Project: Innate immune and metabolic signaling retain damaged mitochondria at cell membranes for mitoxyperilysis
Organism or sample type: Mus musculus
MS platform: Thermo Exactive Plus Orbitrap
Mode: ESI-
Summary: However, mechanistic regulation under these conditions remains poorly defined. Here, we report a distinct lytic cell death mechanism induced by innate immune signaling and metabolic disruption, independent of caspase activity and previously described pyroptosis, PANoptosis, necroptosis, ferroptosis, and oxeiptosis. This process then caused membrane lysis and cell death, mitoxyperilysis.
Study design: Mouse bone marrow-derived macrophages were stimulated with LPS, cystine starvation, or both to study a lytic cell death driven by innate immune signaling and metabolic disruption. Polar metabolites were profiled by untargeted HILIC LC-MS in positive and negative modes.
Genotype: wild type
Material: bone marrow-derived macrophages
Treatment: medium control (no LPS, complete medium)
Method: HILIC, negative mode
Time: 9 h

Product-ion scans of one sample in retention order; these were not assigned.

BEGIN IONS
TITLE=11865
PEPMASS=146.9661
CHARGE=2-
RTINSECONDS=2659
57.9752 2
61.9879 100
END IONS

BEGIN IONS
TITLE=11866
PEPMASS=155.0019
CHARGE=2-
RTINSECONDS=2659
57.9751 45
59.0133 40
65.3633 24
66.7652 25
70.0086 25
72.1608 24
73.0292 30
82.8580 24
83.0500 33
85.8463 27
94.9251 35
107.7127 25
111.0455 27
113.0609 100
114.2578 24
137.0611 30
139.8923 44
148.3630 25
END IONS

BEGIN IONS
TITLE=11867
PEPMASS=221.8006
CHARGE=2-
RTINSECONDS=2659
123.9022 100
221.8007 13
END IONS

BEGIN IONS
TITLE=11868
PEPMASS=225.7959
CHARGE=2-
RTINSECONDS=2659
123.9022 27
125.8999 100
127.8975 30
153.3259 1
172.5740 1
180.1998 1
204.6747 1
225.7962 24
END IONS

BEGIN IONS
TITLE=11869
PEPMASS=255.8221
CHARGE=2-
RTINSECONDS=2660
217.8498 2
219.8456 100
END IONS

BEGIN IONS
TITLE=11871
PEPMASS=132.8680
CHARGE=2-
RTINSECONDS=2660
132.8680 100
132.9296 3
END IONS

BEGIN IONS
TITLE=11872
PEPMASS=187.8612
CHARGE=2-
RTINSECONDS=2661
61.9879 14
141.8682 100
159.8789 28
187.8611 4
END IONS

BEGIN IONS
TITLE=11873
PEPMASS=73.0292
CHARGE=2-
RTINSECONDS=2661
50.1178 1
51.2952 1
52.7326 1
59.5373 1
59.8336 1
59.8597 1
60.8762 1
61.7345 1
69.7189 1
73.0292 100
74.5923 1
86.9174 1
88.8314 1
END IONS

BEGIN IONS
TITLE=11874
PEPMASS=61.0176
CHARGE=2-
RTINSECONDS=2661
61.0176 100
END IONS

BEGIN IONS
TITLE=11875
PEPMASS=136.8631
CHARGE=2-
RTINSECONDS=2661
59.0133 10
92.9771 10
93.0345 3
94.9806 2
119.0171 1
136.8630 100
145.6969 1
END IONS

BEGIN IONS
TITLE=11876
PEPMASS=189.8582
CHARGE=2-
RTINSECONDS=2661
61.9879 27
91.6323 1
143.8651 100
161.8759 30
189.8580 6
END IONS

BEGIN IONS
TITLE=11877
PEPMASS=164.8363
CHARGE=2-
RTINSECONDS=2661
58.9824 1
66.4107 1
66.5294 1
74.3710 1
88.9033 1
90.6972 1
93.0342 1
103.3855 1
116.0441 1
121.0293 2
149.0096 4
151.0460 1
164.8361 100
END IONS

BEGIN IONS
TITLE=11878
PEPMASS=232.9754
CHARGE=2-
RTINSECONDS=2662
59.0133 100
84.5771 1
91.6318 2
91.6341 1
102.0080 1
103.6311 1
108.0218 6
110.1958 1
113.6776 1
122.3806 1
132.8678 1
134.8651 2
141.0017 7
144.9961 1
161.7388 1
176.8861 1
188.9855 6
214.9146 7
238.9969 2
252.4957 1
END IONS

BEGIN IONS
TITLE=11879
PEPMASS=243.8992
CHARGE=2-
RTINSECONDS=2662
61.9879 100
151.9140 2
156.1359 1
197.9065 40
217.6083 1
243.8993 5
264.7437 1
END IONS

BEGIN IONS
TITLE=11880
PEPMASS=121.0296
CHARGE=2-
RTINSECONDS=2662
51.3229 1
52.3097 1
53.3330 1
56.7372 1
57.7699 1
59.3458 1
63.8409 2
65.1160 2
67.6767 1
71.1196 1
78.9667 6
86.5057 2
93.0346 4
101.5753 1
114.3603 2
119.2735 2
121.0296 100
129.5083 1
130.0620 1
139.0520 2
END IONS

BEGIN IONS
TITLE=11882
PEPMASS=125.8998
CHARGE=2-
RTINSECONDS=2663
125.8999 100
125.9290 3
126.0562 1
END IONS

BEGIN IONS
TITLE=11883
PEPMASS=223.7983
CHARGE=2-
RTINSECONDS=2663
91.6329 2
123.9021 100
125.8999 85
126.0561 5
223.7985 26
END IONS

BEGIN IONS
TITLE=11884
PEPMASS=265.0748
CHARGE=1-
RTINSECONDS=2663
52.0685 1
59.0133 100
60.0236 1
70.0135 2
85.0293 3
96.9600 8
133.0422 2
187.9256 2
END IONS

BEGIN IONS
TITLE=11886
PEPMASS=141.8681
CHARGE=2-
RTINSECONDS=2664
51.4545 2
52.2919 2
53.2501 3
53.9893 3
56.7079 2
59.0133 39
60.0167 40
65.5279 3
71.4286 2
71.8340 2
78.8135 3
80.0067 2
99.8647 3
99.9259 6
109.9341 3
141.8683 100
152.3678 3
159.8786 26
164.4239 3
END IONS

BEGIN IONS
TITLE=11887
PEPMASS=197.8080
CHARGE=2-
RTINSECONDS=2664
53.9725 1
61.4035 1
62.0913 1
77.9741 1
80.0648 1
87.3905 1
91.6338 2
102.0436 1
116.1586 1
140.2729 1
158.9386 1
160.8421 31
162.8393 100
171.0276 1
175.7229 1
178.6390 1
179.9837 3
191.7161 1
194.5442 2
197.8081 54
214.7360 1
END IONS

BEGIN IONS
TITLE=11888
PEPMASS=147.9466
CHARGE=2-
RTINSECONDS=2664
59.0132 2
61.9879 1
103.9567 100
117.6538 1
147.9466 4
END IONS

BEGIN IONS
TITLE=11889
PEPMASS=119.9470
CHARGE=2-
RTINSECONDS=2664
61.9879 100
76.9696 2
77.9693 2
79.9572 1
119.9472 1
136.3218 1
END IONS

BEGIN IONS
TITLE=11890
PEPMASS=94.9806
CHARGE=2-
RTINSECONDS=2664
76.9697 100
94.9806 55
END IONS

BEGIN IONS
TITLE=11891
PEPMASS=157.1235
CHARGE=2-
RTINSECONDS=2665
50.6283 1
50.6398 2
55.9319 1
57.0340 2
57.3838 1
57.9312 1
57.9751 7
59.0132 3
69.4282 2
69.6343 1
71.7763 1
74.0346 2
83.0464 2
83.0501 2
84.9476 1
84.9976 1
86.7267 1
91.6331 2
94.5622 2
97.0659 4
112.9226 33
113.0607 2
113.0973 3
126.5423 2
139.0766 6
157.1235 100
END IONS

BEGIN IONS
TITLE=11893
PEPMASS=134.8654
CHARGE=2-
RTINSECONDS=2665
134.8655 100
135.0451 1
END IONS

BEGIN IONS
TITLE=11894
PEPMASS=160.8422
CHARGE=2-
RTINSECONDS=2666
116.9178 2
125.8998 1
145.8906 1
160.8422 100
END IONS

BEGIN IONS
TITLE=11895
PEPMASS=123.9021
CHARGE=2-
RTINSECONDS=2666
123.9022 100
END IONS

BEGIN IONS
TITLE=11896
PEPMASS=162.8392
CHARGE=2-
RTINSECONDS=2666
119.0504 1
162.8393 100
END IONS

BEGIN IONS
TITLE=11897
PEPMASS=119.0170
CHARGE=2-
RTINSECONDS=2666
60.9745 2
61.9878 3
73.0291 1
76.9697 36
94.9806 12
101.0065 4
117.0014 2
119.0171 100
137.0276 2
END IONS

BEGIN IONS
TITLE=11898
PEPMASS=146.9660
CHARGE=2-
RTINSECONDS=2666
57.9751 2
61.9879 100
END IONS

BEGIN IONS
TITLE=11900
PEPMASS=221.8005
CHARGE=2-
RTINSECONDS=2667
91.6320 1
123.9021 100
221.8005 13
END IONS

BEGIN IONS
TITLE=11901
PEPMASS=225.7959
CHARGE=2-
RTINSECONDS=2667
123.9021 28
125.8999 100
127.8974 26
225.7961 23
END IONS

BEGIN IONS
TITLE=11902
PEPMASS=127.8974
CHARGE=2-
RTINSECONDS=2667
62.1458 1
64.3275 1
66.8584 1
67.4765 1
71.2003 1
72.1553 2
82.5310 1
83.3004 1
86.0246 7
91.5262 1
96.3643 1
98.6846 1
102.9291 1
103.6450 1
114.0927 1
119.0406 2
127.8974 100
139.9682 1
END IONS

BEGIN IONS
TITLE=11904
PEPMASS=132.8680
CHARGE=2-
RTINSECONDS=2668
132.8680 100
132.9295 3
END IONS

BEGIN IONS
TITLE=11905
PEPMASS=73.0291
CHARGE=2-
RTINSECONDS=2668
53.9074 1
53.9090 1
73.0291 100
END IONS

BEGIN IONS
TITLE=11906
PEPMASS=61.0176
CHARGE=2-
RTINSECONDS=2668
60.9926 1
61.0176 100
END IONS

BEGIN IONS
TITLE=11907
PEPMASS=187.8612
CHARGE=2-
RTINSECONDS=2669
61.9878 17
141.8682 100
159.8788 30
187.8615 3
END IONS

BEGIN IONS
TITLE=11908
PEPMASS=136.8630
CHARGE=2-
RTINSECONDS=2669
59.0133 12
76.9696 1
79.9571 1
92.9770 12
93.0345 2
94.9807 3
109.0296 1
119.0174 1
136.8630 100
END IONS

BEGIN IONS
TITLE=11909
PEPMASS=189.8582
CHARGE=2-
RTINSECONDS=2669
53.4181 1
59.0133 1
61.9878 27
71.5999 1
87.2488 1
89.5666 1
91.6339 1
108.7410 1
121.7809 1
126.1242 1
143.8650 100
161.8759 36
175.3018 1
189.8588 6
193.4771 1
END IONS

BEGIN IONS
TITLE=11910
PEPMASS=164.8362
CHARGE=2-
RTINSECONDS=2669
53.3802 1
53.7587 1
55.0740 1
56.6011 1
60.5268 1
71.1324 1
72.3826 1
76.7378 1
89.3420 1
101.1056 1
107.8336 1
109.7323 1
115.9299 1
116.2944 1
117.4367 1
121.0294 2
121.0657 2
121.7151 1
149.0093 3
164.8362 100
END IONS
